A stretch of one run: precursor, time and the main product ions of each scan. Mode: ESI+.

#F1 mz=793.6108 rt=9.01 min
strong (>30%): 760.5844 760.6424 793.6139
medium (5-30%): 184.0742 197.0806 463.3779 599.5012 743.6135 777.5962
weak (<5%): 355.1898 461.3630 465.3958 573.4898 652.5372

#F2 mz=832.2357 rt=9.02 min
strong (>30%): 793.6168 832.2381
medium (5-30%): 197.0795 355.0696 463.3743 599.5029 743.6077 760.5883 760.6433 777.5773
weak (<5%): 184.0734 711.5345 735.5702

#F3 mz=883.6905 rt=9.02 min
strong (>30%): 573.4866 575.5038 793.6137 829.7264 864.7555 883.7034
medium (5-30%): 547.4716 549.4880 577.5165 591.4978 601.5230 832.2367 847.7444 864.6848

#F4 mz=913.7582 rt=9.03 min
strong (>30%): 903.7554 913.7598
medium (5-30%): 576.5038 599.5018 600.5050 615.4983 616.4998 629.4757 630.4783 631.4922 868.7206 893.7191 896.7400
weak (<5%): 575.5046

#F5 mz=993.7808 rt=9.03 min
strong (>30%): 935.7357 993.7888
medium (5-30%): 600.5094 616.5012 903.7574 913.7609
weak (<5%): 615.4930

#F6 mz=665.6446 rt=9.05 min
strong (>30%): 264.2692 646.6490 647.6517
medium (5-30%): 265.2719 282.2789 628.6395 629.6424
weak (<5%): 252.2689 575.5030

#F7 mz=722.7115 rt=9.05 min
strong (>30%): 409.3305 423.3457 425.3630 603.5342 617.5472 646.6487 647.6545 696.6088 722.7094
medium (5-30%): 397.3312 407.3148 449.3618 575.5007 591.5322

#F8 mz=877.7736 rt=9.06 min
strong (>30%): 423.3458 722.6277
medium (5-30%): 407.3149 421.3301 425.3615 449.3635 575.5009 589.5167 603.5323 617.5517 646.6517 696.6076 722.7149 842.7352

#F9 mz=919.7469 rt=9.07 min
strong (>30%): 919.7416
medium (5-30%): 880.7456 915.7699
weak (<5%): 599.4979 600.5081 601.5115 602.5182 613.4783 615.4948 617.5103 618.5121 625.5194 637.4833 639.4951

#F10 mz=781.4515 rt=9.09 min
strong (>30%): 601.5178
medium (5-30%): 763.6071 763.6495 781.4587
weak (<5%): 184.0739

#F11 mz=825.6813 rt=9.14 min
strong (>30%): 489.3922 599.5020 786.6596 825.6813
medium (5-30%): 184.0742 769.6335
weak (<5%): 491.4092

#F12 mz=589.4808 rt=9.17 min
strong (>30%): 217.0177 411.3464 589.4822
medium (5-30%): 395.0720 411.0464
weak (<5%): 277.2181

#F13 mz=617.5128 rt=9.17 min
strong (>30%): 589.4814 617.5097
medium (5-30%): 217.0182 395.0755 411.3480
weak (<5%): 277.2131 411.0492

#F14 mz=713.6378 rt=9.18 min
strong (>30%): 689.5692 713.6317
medium (5-30%): 411.3429 412.3478 579.5290 589.4843 608.5493 617.1743 617.5104
weak (<5%): 413.3530

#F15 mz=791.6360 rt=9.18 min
strong (>30%): 689.5706 713.6387 751.6548
medium (5-30%): 411.3413 589.4858 608.5637 617.5135 751.5275
weak (<5%): 184.0722 439.3717 605.5498 650.5177

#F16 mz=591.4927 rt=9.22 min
strong (>30%): 575.5020
medium (5-30%): 573.4877 591.4962

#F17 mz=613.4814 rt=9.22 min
strong (>30%): 575.5024 591.4943 613.4825
medium (5-30%): 573.4867
weak (<5%): 277.2156

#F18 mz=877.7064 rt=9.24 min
strong (>30%): 869.7215
medium (5-30%): 575.5000 577.5171 589.4794 613.4810 864.7557

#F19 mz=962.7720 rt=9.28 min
strong (>30%): 575.5034 591.4980 615.4981 962.7794
medium (5-30%): 577.5192 589.4824 601.5159 617.5131 663.4968 871.7359 888.7573 927.7471 945.7513
weak (<5%): 599.5034

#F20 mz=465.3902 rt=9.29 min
strong (>30%): 465.3896
medium (5-30%): 57.0693
weak (<5%): 81.0710

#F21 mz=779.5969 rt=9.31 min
strong (>30%): 767.6171 779.5999
medium (5-30%): 575.5015 762.6575
weak (<5%): 465.3945 489.3928 573.4861 601.5215

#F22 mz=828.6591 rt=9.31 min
strong (>30%): 767.6166 779.5973 803.6829
medium (5-30%): 355.1911 529.3908 531.4018 575.5027 601.5174 743.6152 761.5911 762.6512 803.5125 803.5669 811.6453

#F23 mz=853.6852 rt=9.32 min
strong (>30%): 803.6819 828.6747
medium (5-30%): 59.0626 355.1923 529.3943 531.4034 575.5045 601.5210 747.5628 767.6172 779.5988 811.6469 828.5548
weak (<5%): 793.6240

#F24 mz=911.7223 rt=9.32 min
strong (>30%): 853.7056 911.7314
medium (5-30%): 793.6142 821.6442 828.6837
weak (<5%): 575.5019 576.5047 601.5165 729.5565 767.6212 779.6013 803.6840 811.6393 894.7297

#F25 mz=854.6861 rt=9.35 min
strong (>30%): 793.6298 821.6526
medium (5-30%): 59.0631 837.6645
weak (<5%): 491.4066 599.5041

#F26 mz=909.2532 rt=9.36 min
strong (>30%): 893.7220 905.7776
medium (5-30%): 429.0869 858.7667 906.2625 909.2548
weak (<5%): 355.0715 578.5198 602.5164

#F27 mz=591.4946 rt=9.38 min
strong (>30%): 577.5174 591.4968
medium (5-30%): 197.0807 575.5034 577.4236

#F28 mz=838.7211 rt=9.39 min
strong (>30%): 197.0813 795.6287
medium (5-30%): 493.4259 517.4249 519.4417 541.4241 565.4810 567.4366 571.4700 573.4883 599.5073 601.5202 777.6175 821.6669

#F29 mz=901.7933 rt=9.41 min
strong (>30%): 601.5173 858.7520
medium (5-30%): 184.0730 547.4700 575.5039 599.5013 602.5209 603.5330 619.5295 819.6209 845.7208 858.5833 883.7757 884.7629

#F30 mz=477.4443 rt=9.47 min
strong (>30%): 197.0803 399.2526 477.4477
medium (5-30%): 149.1320 189.1619 215.1805 245.1215 299.1641 349.2198 367.2210 381.2435
weak (<5%): 147.1166 231.1048 291.1736

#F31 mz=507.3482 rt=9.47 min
strong (>30%): 197.0798 399.2553 477.4475 507.3464
medium (5-30%): 149.1334 161.1342 237.1129 257.2253 349.2182 353.2454 367.2247 381.2394 399.3444 425.2748

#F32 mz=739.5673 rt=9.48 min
strong (>30%): 439.3781 440.3814 465.3943 466.3974 577.5195 578.5224
medium (5-30%): 437.3616 467.4098 468.4113 493.4252 549.4881 550.4902 605.5517 606.5527

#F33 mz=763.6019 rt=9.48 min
strong (>30%): 440.3824 465.3935 466.3977 578.5223 739.6641 763.5995
medium (5-30%): 439.3759 467.4091 468.4115 550.4919 577.5193 606.5517 738.6650 739.5666

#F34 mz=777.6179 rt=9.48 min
strong (>30%): 739.6629 763.6030 777.6207
medium (5-30%): 439.3763 440.3784 465.3939 466.3983 480.4120 550.4916 576.5040 577.5174 578.5228 590.5216 763.6663

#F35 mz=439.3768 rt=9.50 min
strong (>30%): 439.3806
medium (5-30%): 57.0751 95.0826 197.0795
weak (<5%): 59.0660 136.0487 145.0979 157.0973 185.1331 187.1481

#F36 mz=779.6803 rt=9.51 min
strong (>30%): 467.4102 491.4107 575.5038
medium (5-30%): 465.3947 493.4286 519.4416 547.4705 603.5324 764.6786 779.6866
weak (<5%): 263.2381

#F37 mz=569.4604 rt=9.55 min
strong (>30%): 491.4082 519.4393 569.4564

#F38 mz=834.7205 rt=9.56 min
strong (>30%): 575.5023 577.5176 826.6937 834.7173
medium (5-30%): 481.4261 549.4844 561.4698 601.5182 603.5333 802.6907
weak (<5%): 505.4220 523.4734 573.4880 817.6913

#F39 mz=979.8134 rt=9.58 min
strong (>30%): 940.7650 979.8049
medium (5-30%): 595.4724 601.5170 619.5302 621.4916 625.5191 627.5356 641.5154 667.5272 905.7582 923.7651 931.8088
weak (<5%): 429.0887

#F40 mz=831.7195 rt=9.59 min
strong (>30%): 828.7076 831.7183
medium (5-30%): 59.0635 531.4410 599.5023 811.6843
weak (<5%): 533.4545 561.4895 569.4540 571.4678 573.4901 726.6566

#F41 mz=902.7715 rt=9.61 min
strong (>30%): 871.6823 881.7499 902.7723
medium (5-30%): 589.5191 603.5155 615.4977 885.7575
weak (<5%): 599.4977 601.5138

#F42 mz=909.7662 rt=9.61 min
strong (>30%): 902.7710 909.7538
medium (5-30%): 871.6791 881.7441 892.7103 902.6981
weak (<5%): 577.5178 578.5197 589.5148 601.5107 603.5281 605.5144 612.4709 615.4991

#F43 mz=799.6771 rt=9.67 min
strong (>30%): 481.4242 778.6908 799.6795
medium (5-30%): 479.4101 491.4070 505.4243 519.4395 522.5255 533.4559 547.4725 561.4866 575.5004 589.5181 603.5312

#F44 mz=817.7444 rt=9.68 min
strong (>30%): 518.4279 519.4398 520.4430 546.4587 548.4743 571.4705 572.4742 574.4901 575.5025 576.5051 600.5058 601.5183 602.5203 800.6833

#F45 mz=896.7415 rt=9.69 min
strong (>30%): 896.7407
medium (5-30%): 571.4708 573.4869 595.4720 597.4851 619.5277 621.4855 892.7333
weak (<5%): 337.2742 577.5180 593.5103 599.4991 623.5014 875.7109

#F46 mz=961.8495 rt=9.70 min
strong (>30%): 597.4875 621.4864 623.5038 942.7568 961.8417
medium (5-30%): 337.2738 645.4879 647.5008 925.7261
weak (<5%): 59.0641 203.1791 335.2577 599.5023 629.5518

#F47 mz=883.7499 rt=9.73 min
strong (>30%): 880.7383 883.7471
medium (5-30%): 59.0638 559.4678 863.7077
weak (<5%): 547.4712 561.4847 571.4752 573.4858 583.4694 585.4849 597.4854 599.5034 635.5017

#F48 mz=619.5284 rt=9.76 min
strong (>30%): 597.4868 619.5286
medium (5-30%): 571.4714 573.4852

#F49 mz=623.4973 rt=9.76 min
strong (>30%): 597.4835 619.5276 623.4995
medium (5-30%): 573.4833 619.4723
weak (<5%): 337.2742

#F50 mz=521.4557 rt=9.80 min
strong (>30%): 429.3723 493.4204 521.4549

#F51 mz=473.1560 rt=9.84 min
strong (>30%): 195.0358 237.0830 445.3675
medium (5-30%): 279.0972 385.3485 417.3695 427.3671 473.1621
weak (<5%): 193.0874 307.2999 359.0320

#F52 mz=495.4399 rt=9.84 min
strong (>30%): 495.4397
medium (5-30%): 195.0363 237.0838 445.3676
weak (<5%): 95.0876 239.2415 279.0942 289.2900 359.0345 399.3589 417.3724 427.3564 445.1911 473.1630

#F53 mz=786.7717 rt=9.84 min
strong (>30%): 184.0735 495.4408 786.7690
medium (5-30%): 195.0373 237.0837 264.2680 445.3637
weak (<5%): 502.4993 530.5301

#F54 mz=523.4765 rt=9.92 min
strong (>30%): 523.4711
medium (5-30%): 197.0801
weak (<5%): 57.0725 95.0876 137.1302 147.1214 149.1344 181.0893 189.1666 211.2021 219.1037 232.1091 339.2942 505.3754

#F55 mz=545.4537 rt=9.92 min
strong (>30%): 523.4695 545.4562
medium (5-30%): 197.0804 523.3757

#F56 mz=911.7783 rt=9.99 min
strong (>30%): 599.5022 911.7819
medium (5-30%): 59.0634 263.2372 597.4867 601.5172 879.7401
weak (<5%): 337.2741

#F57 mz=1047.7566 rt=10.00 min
strong (>30%): 195.0354 946.7810 961.7935
medium (5-30%): 599.5013 625.5167 649.5196 651.5432 876.7066 929.7568 1047.7571
weak (<5%): 601.5216 961.7082

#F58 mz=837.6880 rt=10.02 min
strong (>30%): 521.4552 547.4725 549.4884 575.5027 820.7368 837.6946
medium (5-30%): 523.4742 603.5344

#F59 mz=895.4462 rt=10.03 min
strong (>30%): 523.4727 549.4869 550.4904 571.4720 844.7397
medium (5-30%): 311.2379 575.5016 577.5165 599.5009 621.4863 622.4910 623.5032 624.5060 878.7309

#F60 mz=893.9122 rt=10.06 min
strong (>30%): 879.7393 881.7490
weak (<5%): 599.4986

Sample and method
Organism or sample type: Rattus norvegicus
Preparation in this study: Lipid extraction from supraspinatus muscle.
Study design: Rats received bilateral rotator cuff tears of the supraspinatus muscle. Muscle lipidomes were profiled at 0, 10, 30 and 60 days after surgery to follow changes over time.
Sample: health: rotator cuff tear; material: supraspinatus muscle; time: 30 days after surgery; setting: left shoulder
Title: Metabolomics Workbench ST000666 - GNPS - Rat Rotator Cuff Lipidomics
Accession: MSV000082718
